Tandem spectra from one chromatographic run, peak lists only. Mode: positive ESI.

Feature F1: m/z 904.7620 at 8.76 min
Major [33-100%]: 759.5714 | Moderate [8-33%]: 760.2167; 759.2188; 727.5611; 631.4850; 607.4824; 577.5092; 575.5051; 369.3492; 184.0722 | Minor [0-8%]: 887.7188; 869.7185; 746.6050; 746.5759; 746.5321; 737.6233; 630.4755; 613.4779; 606.4819; 576.5013; 531.4087; 299.0605

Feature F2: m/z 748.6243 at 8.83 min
Major [33-100%]: 748.6230; 739.6328; 369.3503 | Moderate [8-33%]: 698.6069 | Minor [0-8%]: 746.2349; 739.5367; 739.5134; 707.3658; 687.5725; 663.5685; 645.5523; 645.4493; 371.3554; 370.3553; 257.2274

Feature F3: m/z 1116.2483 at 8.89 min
Major [33-100%]: 1116.2435; 790.6473 | Moderate [8-33%]: 1099.2135; 1081.2065; 1009.1620; 993.1355; 905.0641; 816.9960; 761.5934; 760.5848 | Minor [0-8%]: 1067.1639; 979.0908; 831.0501; 790.5555; 742.9788; 726.5553; 725.5599; 725.5402; 683.0083; 413.2677; 239.0937; 184.0724

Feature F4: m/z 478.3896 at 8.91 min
Major [33-100%]: 478.3893; 413.2655; 88.1127 | Minor [0-8%]: 301.1417

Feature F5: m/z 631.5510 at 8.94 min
Major [33-100%]: 369.3517 | Moderate [8-33%]: 492.4066; 475.2955; 419.2439; 363.1724; 307.1033; 263.2011; 257.2254; 251.0390; 161.1291; 147.1209 | Minor [0-8%]: 492.5015; 492.4639; 492.3847; 243.2087; 233.2270; 215.1799; 203.1801; 175.1482; 149.1320; 149.0210; 135.1175

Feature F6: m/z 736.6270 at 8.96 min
Major [33-100%]: 708.6984; 383.3671 | Moderate [8-33%]: 736.6265; 708.6124; 672.6277 | Minor [0-8%]: 719.5873; 719.5167; 708.5101; 707.5859; 701.5814; 632.6296; 575.5048; 409.3326; 369.3453; 301.2162; 147.1167

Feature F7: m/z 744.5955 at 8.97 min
Major [33-100%]: 737.7503 | Moderate [8-33%]: 744.5925; 737.6198; 632.6334; 384.3721; 383.3662; 369.3521 | Minor [0-8%]: 737.6625; 737.5604; 736.6453; 736.5169; 720.5869; 720.5203; 708.6896; 702.5786; 650.6569; 650.6343; 264.2709; 197.0799; 184.0729

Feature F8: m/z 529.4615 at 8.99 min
Major [33-100%]: 529.4623 | Moderate [8-33%]: 235.1702; 219.1744 | Minor [0-8%]: 487.4585; 487.4458; 473.3964; 417.3310; 259.1678; 233.1890; 217.1562; 203.1109; 203.1019; 179.1038; 167.0691; 165.0944; 165.0521; 163.1093; 161.0925; 149.0581; 85.1040; 57.0734

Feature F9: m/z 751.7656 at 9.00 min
Major [33-100%]: 632.6339; 264.2678 | Moderate [8-33%]: 751.7644; 711.3815; 710.3809; 650.6457; 650.4661; 614.6251 | Minor [0-8%]: 602.6258; 282.2790; 252.2678; 102.1276

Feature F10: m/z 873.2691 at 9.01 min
Major [33-100%]: 873.2670 | Moderate [8-33%]: 832.2402; 355.0704 | Minor [0-8%]: 786.6020; 577.1231; 503.1074; 489.0579; 429.0885; 418.9946; 415.0363; 373.0810; 359.0287; 344.9790; 299.0618; 285.0087; 239.0947; 225.0403; 184.0729; 59.0621

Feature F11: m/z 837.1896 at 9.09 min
Major [33-100%]: 834.2388 | Moderate [8-33%]: 358.0685; 357.0691; 356.0710; 355.0707; 301.0595; 299.0614; 184.0727 | Minor [0-8%]: 834.5966; 778.6097; 505.1057; 431.0873; 417.0347; 375.0787; 361.0276; 359.0667; 359.0302; 302.0597; 300.0623; 241.0930; 240.0953; 239.0947

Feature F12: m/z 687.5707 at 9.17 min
Major [33-100%]: 383.3313 | Moderate [8-33%]: 687.5710; 684.6130; 467.4125; 439.3791 | Minor [0-8%]: 652.6534; 634.6508; 617.5864; 551.4924; 529.4651; 523.4677; 495.4409; 411.3481

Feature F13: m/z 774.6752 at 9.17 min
Major [33-100%]: 734.6418; 734.5663; 709.5566; 369.3513 | Moderate [8-33%]: 774.6687; 709.5978; 687.6298; 687.5623; 684.6036; 429.3615; 383.3311; 184.0733; 88.1130 | Minor [0-8%]: 735.5863; 716.6341; 709.7451; 674.2146; 646.6481; 616.1710; 384.3282; 383.3664; 367.3375

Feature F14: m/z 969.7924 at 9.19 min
Major [33-100%]: 969.8012; 941.7976; 941.7266 | Moderate [8-33%]: 906.7650; 184.0735 | Minor [0-8%]: 941.5846; 924.7697; 888.7567; 888.6570; 880.7214; 871.7236; 846.6945; 787.5995; 786.6017; 615.4916; 602.5184; 601.5168; 576.4867

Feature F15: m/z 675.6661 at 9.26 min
Major [33-100%]: 640.6272; 360.3517 | Moderate [8-33%]: 675.6647; 642.6684; 642.4776; 642.2797; 641.6912 | Minor [0-8%]: 658.6401; 642.8791; 642.1112; 642.0704; 641.9135; 638.5823

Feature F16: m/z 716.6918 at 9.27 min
Major [33-100%]: 716.6932; 711.5678 | Moderate [8-33%]: 703.6949; 59.0621 | Minor [0-8%]: 680.6216; 343.2245

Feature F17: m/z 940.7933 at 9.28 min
Major [33-100%]: 940.7823; 921.7505 | Moderate [8-33%]: 905.7590 | Minor [0-8%]: 923.7682; 922.0059; 895.7348; 716.6919; 711.5663; 623.5023; 613.4803; 601.5184

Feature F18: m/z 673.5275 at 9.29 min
Major [33-100%]: 642.6345; 638.6198; 370.3546; 369.3525 | Moderate [8-33%]: 640.6270; 371.3580; 361.3537; 358.3389 | Minor [0-8%]: 660.6826; 660.6642; 660.6059; 660.5289; 656.6108; 639.6213; 368.3350; 362.3575; 360.3546; 244.2144; 243.2108; 161.1298; 149.1309; 147.1180

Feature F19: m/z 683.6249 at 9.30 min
Major [33-100%]: 639.6232 | Moderate [8-33%]: 683.6317; 359.3458 | Minor [0-8%]: 674.6614; 370.3551; 369.3528

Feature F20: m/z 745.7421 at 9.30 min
Major [33-100%]: 369.3517 | Moderate [8-33%]: 745.7454; 706.6138; 683.6247; 671.5777; 639.6188; 367.3369; 88.1122 | Minor [0-8%]: 706.7087; 688.5998; 683.5337; 639.6490; 370.3548; 303.2315; 259.2443; 257.2227; 215.1794; 161.1342; 147.1166; 88.0763

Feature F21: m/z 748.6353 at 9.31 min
Major [33-100%]: 748.6263; 369.3520 | Moderate [8-33%]: 745.7366; 745.6193; 706.6053; 671.5817; 639.6235; 367.3369 | Minor [0-8%]: 746.6003; 745.7791; 745.6949; 745.5765; 683.6365; 683.6165; 683.5353; 682.6223; 397.3862; 370.3570; 303.2314; 184.0721; 161.1363; 59.0633

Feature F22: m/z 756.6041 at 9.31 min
Major [33-100%]: 756.6071; 748.6296 | Moderate [8-33%]: 696.5874; 369.3515; 355.2535 | Minor [0-8%]: 754.1819; 748.7048; 745.7474; 745.7153; 745.6221; 731.6360; 714.6009; 706.6270; 683.6356; 671.5740; 639.6175; 475.3725; 415.3022; 373.2620; 367.3307; 337.2433; 184.0719

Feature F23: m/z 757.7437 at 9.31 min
Major [33-100%]: 757.7412; 748.6303; 696.5861; 373.2622; 355.2510 | Moderate [8-33%]: 745.6230; 714.5905; 697.5920; 639.6234; 416.3086; 415.3072; 369.3508; 184.0729; 100.1118 | Minor [0-8%]: 745.7515; 745.7197; 706.6119; 683.6137; 397.3041; 374.2638; 370.3514; 337.2416

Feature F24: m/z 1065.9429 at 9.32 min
Major [33-100%]: 916.7961; 881.7594; 601.5198; 599.5012; 391.2841 | Moderate [8-33%]: 1065.9395; 912.7584; 895.7344; 675.6661; 640.6301; 615.4995; 613.4821; 603.5342 | Minor [0-8%]: 1048.8732; 917.7144; 916.6051; 913.2326; 899.7687; 855.7375; 641.5820; 619.5203; 149.0217

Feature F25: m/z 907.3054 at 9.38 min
Major [33-100%]: 430.0909; 429.0894; 356.0720; 355.0709 | Moderate [8-33%]: 890.2339; 504.1084; 360.0298; 359.0291; 341.0186; 300.0629; 299.0624; 281.0515; 239.0948; 221.0844 | Minor [0-8%]: 904.3489; 652.1450; 503.1076; 416.0376; 415.0364; 342.0187; 295.1031; 225.0427

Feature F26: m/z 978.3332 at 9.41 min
Major [33-100%]: 978.3374; 947.2868 | Moderate [8-33%]: 88.1127 | Minor [0-8%]: 947.7673

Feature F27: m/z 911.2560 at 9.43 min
Major [33-100%]: 911.2529 | Minor [0-8%]: 894.7237; 810.5964; 575.4990; 433.0840; 432.0860; 431.0867; 430.0890; 429.0872; 362.0249; 361.0254; 359.0670; 359.0279; 358.0678; 357.0683; 356.0706; 355.0705; 301.0598; 300.0623; 299.0648; 241.0919; 239.0945

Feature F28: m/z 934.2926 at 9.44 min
Major [33-100%]: 934.2900; 911.2529 | Minor [0-8%]: 911.7381; 911.6609; 910.2565; 432.0869; 431.0865

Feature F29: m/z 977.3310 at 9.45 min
Major [33-100%]: 934.2881 | Moderate [8-33%]: 977.3401; 934.8255; 934.7680; 934.7249; 934.6365; 911.2549 | Minor [0-8%]: 933.8315; 933.8063; 933.6213; 917.7479; 915.7549; 911.7690; 911.2031; 575.4937; 573.5039; 88.1125

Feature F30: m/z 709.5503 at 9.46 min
Major [33-100%]: 709.5532 | Moderate [8-33%]: 687.5674; 369.3512; 341.2088 | Minor [0-8%]: 707.2833; 664.5773; 370.3551; 319.2261; 318.2135; 301.2163; 296.2300; 295.2247; 161.1310

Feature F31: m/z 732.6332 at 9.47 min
Major [33-100%]: 732.6277; 709.5522 | Moderate [8-33%]: 709.6300; 369.3521; 341.2076 | Minor [0-8%]: 687.5700; 370.3553; 319.2263

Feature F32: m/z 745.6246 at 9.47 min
Major [33-100%]: 745.6221 | Moderate [8-33%]: 732.6283; 709.5521; 369.3512; 59.0622 | Minor [0-8%]: 732.7085; 732.5519; 709.6291; 687.5679; 370.3481; 319.2244; 301.2184; 184.0709; 175.1449

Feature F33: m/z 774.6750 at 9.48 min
Major [33-100%]: 774.6737; 745.6225 | Moderate [8-33%]: 88.1124 | Minor [0-8%]: 756.5439; 732.6260; 732.5567; 709.5506; 369.3499; 184.0728

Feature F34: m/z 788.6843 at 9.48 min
Major [33-100%]: 788.6741; 774.6734; 184.0728 | Moderate [8-33%]: 745.6245; 601.5172; 491.4083; 489.3928; 102.1273 | Minor [0-8%]: 786.0828; 774.5921; 774.5546; 771.6465; 709.5561; 599.4996; 575.5067; 573.4876; 517.4235; 185.0759

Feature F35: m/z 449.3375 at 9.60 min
Major [33-100%]: 413.2664 | Moderate [8-33%]: 59.0625 | Minor [0-8%]: 301.1359

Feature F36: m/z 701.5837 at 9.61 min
Major [33-100%]: 515.4124; 492.4088; 478.3922; 383.3689; 329.2124 | Moderate [8-33%]: 532.4406; 532.4048; 532.3253; 413.2592; 301.2021; 251.0471; 184.0723; 143.0161 | Minor [0-8%]: 515.4430; 515.3789; 515.3619; 475.2801; 419.2548; 319.2303; 301.2289; 243.2115; 161.1331

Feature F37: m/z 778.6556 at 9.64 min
Major [33-100%]: 760.5830 | Moderate [8-33%]: 778.6606; 743.6245; 579.5325; 184.0725 | Minor [0-8%]: 761.6324; 491.3397

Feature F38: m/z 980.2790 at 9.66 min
Major [33-100%]: 980.2769 | Moderate [8-33%]: 503.1087; 429.0903; 355.0709 | Minor [0-8%]: 977.1306; 963.7307; 963.2524; 921.7507; 895.6888; 725.1657; 577.1261; 415.0375; 369.1223; 359.0292; 341.0191; 299.0627; 295.1034; 281.0521; 239.0953; 225.0430; 221.0846; 149.0448

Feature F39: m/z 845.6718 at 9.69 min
Major [33-100%]: 845.6609; 808.5816 | Minor [0-8%]: 790.6921; 787.6023; 786.6003; 758.5760; 749.5027; 625.5121; 184.0717

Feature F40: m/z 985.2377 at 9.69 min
Major [33-100%]: 845.6597 | Moderate [8-33%]: 968.2481; 845.7425; 808.5809; 507.1038; 506.1051; 505.1058; 433.0841; 432.0865; 431.0851; 430.0884; 429.0884; 357.0678; 356.0705; 301.0579; 300.0618; 299.0607 | Minor [0-8%]: 758.5691; 508.1026; 504.1064; 358.0696; 355.0686

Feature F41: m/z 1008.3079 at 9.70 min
Major [33-100%]: 1008.3083; 985.7098; 985.2655 | Minor [0-8%]: 963.7288; 506.1057

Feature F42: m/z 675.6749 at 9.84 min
Major [33-100%]: 658.6492; 616.1771; 338.3406 | Moderate [8-33%]: 675.6740; 640.6270; 436.3395; 321.3170; 149.0227 | Minor [0-8%]: 391.2827; 360.3465; 240.2356; 226.2163

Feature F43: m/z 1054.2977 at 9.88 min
Major [33-100%]: 1054.2930 | Moderate [8-33%]: 503.1075; 429.0886; 355.0699 | Minor [0-8%]: 1050.9100; 1037.2698; 918.7545; 799.1793; 597.4860; 577.1261; 489.0544; 415.0363; 373.0796; 369.1219; 359.0285; 341.0182; 299.0621; 295.1032; 281.0513; 239.0945; 225.0424; 221.0840

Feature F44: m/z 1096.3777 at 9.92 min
Major [33-100%]: 1060.2820; 59.0621

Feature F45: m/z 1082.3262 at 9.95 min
Major [33-100%]: 973.8040; 973.7250 | Moderate [8-33%]: 1082.3265; 944.7683; 623.5038 | Minor [0-8%]: 927.7457; 669.4828; 647.4982; 599.4996

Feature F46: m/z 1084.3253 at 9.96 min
Major [33-100%]: 1084.3290; 1082.3286; 973.7994; 973.7220 | Moderate [8-33%]: 944.7679; 623.4998 | Minor [0-8%]: 974.7327; 927.7457; 647.4991; 599.5026; 184.0729

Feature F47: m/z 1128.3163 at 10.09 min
Major [33-100%]: 1128.3092 | Moderate [8-33%]: 1111.2876; 503.1072; 429.0882; 355.0703 | Minor [0-8%]: 1124.6904; 1095.2515; 970.7842; 651.1439; 649.5178; 623.5013; 577.1254; 415.0368; 369.1219; 359.0288; 341.0185; 299.0623; 295.1032; 281.0515; 239.0950; 225.0430; 221.0845

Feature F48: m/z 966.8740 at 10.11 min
Major [33-100%]: 832.7360; 88.1135 | Moderate [8-33%]: 603.5356; 575.5032; 573.4851; 561.4897; 559.4695; 535.4695 | Minor [0-8%]: 832.5824; 815.7133; 587.4984; 577.5193; 547.4743; 533.4547; 88.0769

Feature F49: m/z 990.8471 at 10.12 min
Major [33-100%]: 990.8425; 980.8593 | Moderate [8-33%]: 966.8433; 963.7243; 88.1136 | Minor [0-8%]: 981.8473; 981.2706; 980.7479; 980.6739; 655.4907; 599.4993

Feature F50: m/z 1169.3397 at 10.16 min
Major [33-100%]: 1169.3414; 975.8105; 975.7479 | Minor [0-8%]: 958.7771; 653.5397; 625.5125; 59.0624

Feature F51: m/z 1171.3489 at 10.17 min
Major [33-100%]: 1171.3398; 1169.3411 | Moderate [8-33%]: 975.8135; 975.7412 | Minor [0-8%]: 59.0621

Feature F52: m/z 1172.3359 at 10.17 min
Major [33-100%]: 1172.3398; 1169.3440 | Moderate [8-33%]: 975.8126; 975.7385 | Minor [0-8%]: 1170.3402; 1170.3228; 1169.9104; 1169.8718; 1169.7594; 1165.5746; 1154.6532; 1127.7363; 1111.6582; 926.7299; 901.7191; 800.5303; 799.5223; 59.0617

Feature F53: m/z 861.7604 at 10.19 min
Major [33-100%]: 601.5162; 575.5005; 573.4852; 549.4851; 547.4695 | Moderate [8-33%]: 861.7615 | Minor [0-8%]: 846.7543; 829.7321; 263.2374; 237.2199; 59.0623

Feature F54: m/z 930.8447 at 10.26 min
Major [33-100%]: 930.8360; 916.8311 | Moderate [8-33%]: 102.1282 | Minor [0-8%]: 612.6091; 603.5308; 264.2686

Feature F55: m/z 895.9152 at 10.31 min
Major [33-100%]: 879.7397; 623.5015; 599.5119; 575.5059; 551.5042; 549.4817 | Moderate [8-33%]: 808.6044; 625.5255; 604.5368; 598.4852; 577.5333; 313.2742; 313.2515; 311.2389; 203.1779 | Minor [0-8%]: 577.5014; 339.2948; 269.2262; 227.1857; 184.0721; 145.1026; 135.1169

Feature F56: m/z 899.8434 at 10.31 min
Major [33-100%]: 882.7584; 602.5189; 601.5155; 600.5040; 599.5007 | Moderate [8-33%]: 864.7512; 628.5376; 626.5216; 625.5178; 604.5349; 603.5357; 576.5061; 575.5024 | Minor [0-8%]: 897.7693; 896.9041; 627.5334; 550.4884; 340.2925; 339.2892; 337.2732; 264.2400; 263.2372

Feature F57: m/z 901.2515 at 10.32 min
Major [33-100%]: 603.5260; 602.5208; 601.5132; 600.5062 | Moderate [8-33%]: 884.7689; 883.7653; 604.5311; 599.5018; 576.5054 | Minor [0-8%]: 882.7623; 865.7522; 629.5403; 628.5314; 627.5270; 626.5211; 612.8838; 605.5399; 597.8632; 596.8568; 577.5086; 575.5012; 263.2364

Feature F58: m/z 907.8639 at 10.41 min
Major [33-100%]: 886.7833; 589.5172 | Moderate [8-33%]: 869.7527; 603.5320; 601.5161; 599.5020; 587.4996 | Minor [0-8%]: 868.8423; 625.5153; 615.5349; 613.5155; 577.5146; 575.4999; 563.5058; 339.2897; 287.2359

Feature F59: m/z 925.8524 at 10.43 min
Major [33-100%]: 908.7760; 626.5211; 604.5363; 603.5331 | Moderate [8-33%]: 652.5360; 628.5367; 625.5179; 602.5214; 576.5055; 339.2895 | Minor [0-8%]: 922.8289; 890.7642; 651.5323; 627.5315; 601.5175; 578.5196; 575.5020; 340.2927; 288.2399; 287.2366; 269.2259; 203.1789

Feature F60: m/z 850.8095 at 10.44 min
Major [33-100%]: 577.5117; 576.5072; 551.4960 | Moderate [8-33%]: 579.5259; 578.5219; 575.5037; 553.5095; 552.5070; 550.4908; 549.4863 | Minor [0-8%]: 848.0512; 833.7505; 605.5401; 604.5362

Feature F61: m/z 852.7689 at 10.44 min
Major [33-100%]: 850.7753; 579.5247; 577.5107; 576.5057; 551.4943 | Moderate [8-33%]: 578.5196; 575.5035; 553.5066; 552.5045; 550.4899 | Minor [0-8%]: 833.7423; 605.5414; 604.5381; 580.5249; 554.5118; 549.4862

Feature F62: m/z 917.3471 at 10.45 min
Major [33-100%]: 917.3445; 613.8920; 612.8850 | Moderate [8-33%]: 611.8798 | Minor [0-8%]: 914.3988; 853.7242; 614.8972

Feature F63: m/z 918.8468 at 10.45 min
Major [33-100%]: 614.8951; 613.8907 | Moderate [8-33%]: 612.8854 | Minor [0-8%]: 918.8478; 917.3445; 615.8995

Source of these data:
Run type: pooled QC
Dataset: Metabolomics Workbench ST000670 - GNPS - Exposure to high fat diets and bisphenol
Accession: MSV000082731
